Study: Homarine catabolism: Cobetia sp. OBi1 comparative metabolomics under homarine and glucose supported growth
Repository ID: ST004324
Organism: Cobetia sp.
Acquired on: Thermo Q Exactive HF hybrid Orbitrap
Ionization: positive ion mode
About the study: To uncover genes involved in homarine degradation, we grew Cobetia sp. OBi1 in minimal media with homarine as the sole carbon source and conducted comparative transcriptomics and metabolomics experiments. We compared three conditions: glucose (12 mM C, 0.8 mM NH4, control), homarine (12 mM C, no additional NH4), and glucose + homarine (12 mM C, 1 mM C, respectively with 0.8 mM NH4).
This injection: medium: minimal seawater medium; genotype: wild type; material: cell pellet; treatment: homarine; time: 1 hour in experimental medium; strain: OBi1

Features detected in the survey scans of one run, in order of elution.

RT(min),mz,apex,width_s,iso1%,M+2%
11.48,317.095,6.8e4,10,-,-
11.48,592.201,4.9e4,8,-,-
11.48,150.113,4.3e4,44,-,-
11.48,147.593,3.8e4,11,40,-
11.48,172.061,3.8e4,14,-,-
11.48,148.530,3.8e4,11,-,-
11.48,580.194,2.7e4,10,-,-
11.48,359.148,2.7e4,12,-,-
11.48,131.047,2.7e4,13,-,-
11.48,455.123,2.5e4,12,-,-
11.48,459.077,2.2e4,14,-,-
11.48,138.066,2.2e4,46,-,-
11.48,306.129,1.8e4,12,-,-
11.48,319.080,1.7e4,10,-,-
11.48,343.296,1.6e4,32,-,-
11.48,611.189,1.5e4,9,-,-
11.48,250.941,1.4e4,21,-,-
11.48,570.220,1.3e4,9,-,-
11.48,130.436,1.1e4,7,-,-
11.48,129.665,9.8e3,8,-,-
11.48,104.037,9.3e3,14,-,-
11.48,81.053,7.5e3,9,-,-
11.49,131.034,7.1e4,12,-,-
11.49,140.071,2.0e4,16,-,-
11.49,389.203,1.9e4,13,-,-
11.49,202.071,1.5e4,11,-,-
11.49,545.094,1.5e4,13,-,-
11.49,140.107,1.2e4,21,-,-
11.49,671.239,9.9e3,9,-,-
11.49,122.060,7.8e3,8,-,-
11.51,501.214,4.4e4,12,-,-
11.51,361.059,4.3e4,18,-,-
11.51,252.083,3.4e4,21,-,-
11.51,331.045,3.2e4,10,-,-
11.51,559.096,1.8e4,15,-,-
11.51,333.060,1.4e4,16,-,-
11.51,270.148,1.3e4,16,-,-
11.51,545.177,1.1e4,9,-,-
11.51,73.065,9.1e3,10,-,-
11.52,69.034,4.7e4,11,-,-
11.52,128.071,3.8e4,12,-,-
11.52,68.050,1.6e4,9,-,-
11.52,244.191,1.3e4,5,-,-
11.52,142.098,1.3e4,10,-,-
11.52,156.102,1.2e4,31,-,-
11.54,112.062,7.9e4,22,-,-
11.54,107.061,3.9e4,30,-,-
11.54,392.116,2.4e4,11,-,-
11.54,85.051,1.5e4,32,-,-
11.54,432.239,1.3e4,8,-,-
11.54,128.107,1.2e4,18,-,-
11.54,150.116,9.7e3,23,-,-
11.56,731.302,5.6e4,11,-,-
11.56,588.233,5.0e4,13,-,-
11.56,132.077,2.6e4,30,-,-
11.56,139.050,2.0e4,21,-,-
11.56,119.060,1.9e4,7,-,-
11.56,145.097,1.9e4,7,-,-
11.56,126.066,1.9e4,8,-,-
11.56,162.095,1.8e4,11,-,-
11.56,395.118,1.7e4,10,-,-
11.56,166.129,1.6e4,33,-,-
11.56,100.051,1.5e4,19,-,-
11.56,105.068,1.2e4,16,-,-
11.56,67.042,1.1e4,20,-,-
11.56,383.041,1.1e4,10,-,-
11.56,226.180,1.1e4,12,-,-
11.56,203.103,1.0e4,10,-,-
11.56,315.068,9.4e3,8,-,-
11.56,227.002,8.9e3,8,-,-
11.56,101.060,7.8e3,19,-,-
11.57,220.101,4.6e4,21,-,-
11.57,524.185,4.2e4,11,24,-
11.57,337.153,3.3e4,10,-,-
11.57,320.035,3.2e4,19,-,-
11.57,375.139,2.3e4,15,-,-
11.57,400.221,2.0e4,16,-,-
11.57,249.108,1.7e4,9,-,-
11.57,233.038,1.6e4,13,-,-
11.57,301.132,1.5e4,7,-,-
11.57,340.082,1.4e4,25,-,-
11.57,519.289,1.4e4,11,-,-
11.57,730.298,1.3e4,11,-,-
11.57,114.075,1.1e4,8,-,-
11.57,458.227,1.1e4,7,-,-
11.57,230.140,8.8e3,7,-,-
11.59,166.139,5.2e4,41,-,-
11.59,133.059,3.2e4,14,-,-
11.59,573.254,2.5e4,10,-,-
11.59,120.056,2.2e4,16,-,-
11.59,214.006,2.2e4,27,-,-
11.59,374.195,2.1e4,11,-,-
11.59,151.070,2.0e4,15,-,-
11.59,133.134,1.6e4,37,-,-
11.59,396.395,1.5e4,15,-,-
11.59,109.101,1.2e4,45,-,-
11.59,275.278,9.5e3,88,-,-
11.59,97.051,8.9e3,20,-,-
11.59,97.084,8.8e3,6,-,-
11.60,102.046,4.3e4,12,-,-
11.60,89.042,3.3e4,16,-,-
11.60,134.093,3.3e4,44,-,-
11.60,355.163,1.4e4,8,-,-
11.60,242.223,1.3e4,33,-,-
11.60,334.006,1.2e4,24,-,-
11.60,186.107,1.1e4,11,-,-
11.62,595.235,1.2e4,12,-,-
11.64,665.100,1.8e4,12,-,-
11.65,399.128,2.3e4,11,-,-
11.65,120.089,1.2e4,23,-,-
11.65,202.180,8.9e3,19,-,-
11.67,149.103,2.2e4,44,-,-
11.67,234.941,1.4e4,14,-,-
11.67,263.061,1.1e4,9,-,-
11.67,190.977,1.1e4,11,-,-
11.67,140.037,9.6e3,72,-,-
11.67,226.053,7.9e3,28,-,-
11.67,198.017,7.9e3,12,-,-
11.69,488.202,2.7e4,8,-,-
11.69,65.020,8.5e3,37,-,-
11.69,170.100,7.7e3,16,-,-
11.70,156.964,1.6e4,13,-,-
11.70,532.166,1.5e4,7,-,-
11.70,179.056,1.5e4,36,-,-
11.70,116.034,9.3e3,7,-,-
11.72,171.084,1.2e4,68,-,-
11.74,88.040,6.5e4,12,-,-
11.74,74.024,2.7e4,11,-,-
11.75,199.991,2.0e4,14,-,-
11.77,212.022,2.8e4,10,-,-
11.77,121.095,2.2e4,41,-,-
11.77,193.983,2.0e4,9,-,-
11.77,469.938,1.3e4,66,-,-
11.77,238.067,9.8e3,11,-,-
11.77,188.128,7.8e3,13,-,-
11.77,119.083,7.0e3,11,-,-
11.79,198.085,7.0e4,12,-,-
11.79,120.066,5.9e4,15,-,-
11.79,169.002,8.7e3,36,-,-
11.79,140.126,7.4e3,16,-,-
11.81,139.988,4.4e4,131,-,-
11.81,329.280,8.4e3,30,-,-
11.81,82.014,8.2e3,19,-,-
11.81,399.891,7.5e3,10,-,-
11.81,151.097,7.2e3,10,-,-
11.82,204.087,5.9e4,13,-,-
11.82,114.055,5.9e4,11,-,-
11.82,227.003,9.2e3,9,-,-
11.82,183.993,8.7e3,34,-,-
11.82,247.166,7.1e3,21,-,-
11.84,232.019,4.3e4,10,-,-
11.84,233.113,3.9e4,14,-,-
11.84,142.050,3.6e4,9,-,-
11.84,208.935,2.4e4,30,-,-
11.84,324.045,2.1e4,13,-,-
11.84,118.073,1.4e4,30,-,-
11.84,288.015,1.1e4,7,-,-
11.84,193.095,8.0e3,107,-,-
11.86,205.082,4.5e4,17,-,-
11.86,226.011,3.8e4,11,-,-
11.86,186.076,2.3e4,12,-,-
11.86,254.001,1.2e4,8,-,-
11.86,210.930,9.6e3,27,-,-
11.86,230.916,9.3e3,24,-,-
11.86,111.081,9.1e3,9,-,-
11.86,97.084,7.9e3,12,-,-
11.87,124.041,3.2e4,37,-,-
11.87,92.071,2.7e4,228,-,-
11.87,402.023,1.1e4,10,-,-
11.87,240.918,1.0e4,14,-,-
11.87,241.031,9.0e3,8,-,-
11.87,246.156,9.0e3,16,-,-
11.87,120.089,6.9e3,11,-,-
11.89,186.953,4.1e4,37,-,-
11.89,203.053,3.7e4,67,-,-
11.89,88.022,2.6e4,17,-,-
11.89,308.056,2.3e4,12,-,-
11.89,413.041,2.0e4,12,-,-
11.89,474.894,1.7e4,35,-,-
11.89,183.010,1.3e4,39,-,-
11.89,94.053,1.0e4,166,-,-
11.89,346.028,8.6e3,9,-,-
11.89,252.090,8.3e3,8,-,-
11.89,226.180,8.0e3,42,-,-
11.89,234.998,7.9e3,11,-,-
11.91,144.928,3.7e4,16,-,-
11.91,214.984,2.0e4,31,-,-
11.91,300.977,1.9e4,19,-,-
11.91,188.948,1.7e4,43,-,-
11.91,164.971,1.7e4,62,-,-
11.91,294.952,1.5e4,36,-,-
11.91,357.046,1.4e4,15,-,-
11.91,435.023,1.2e4,11,-,-
11.91,171.138,7.9e3,12,-,-
11.91,234.918,7.6e3,13,-,-
11.91,115.076,7.5e3,23,-,-
11.91,184.046,7.2e3,8,-,-
11.91,132.056,7.0e3,8,-,-
11.91,120.091,6.9e3,19,-,-
11.92,314.064,3.7e4,13,-,-
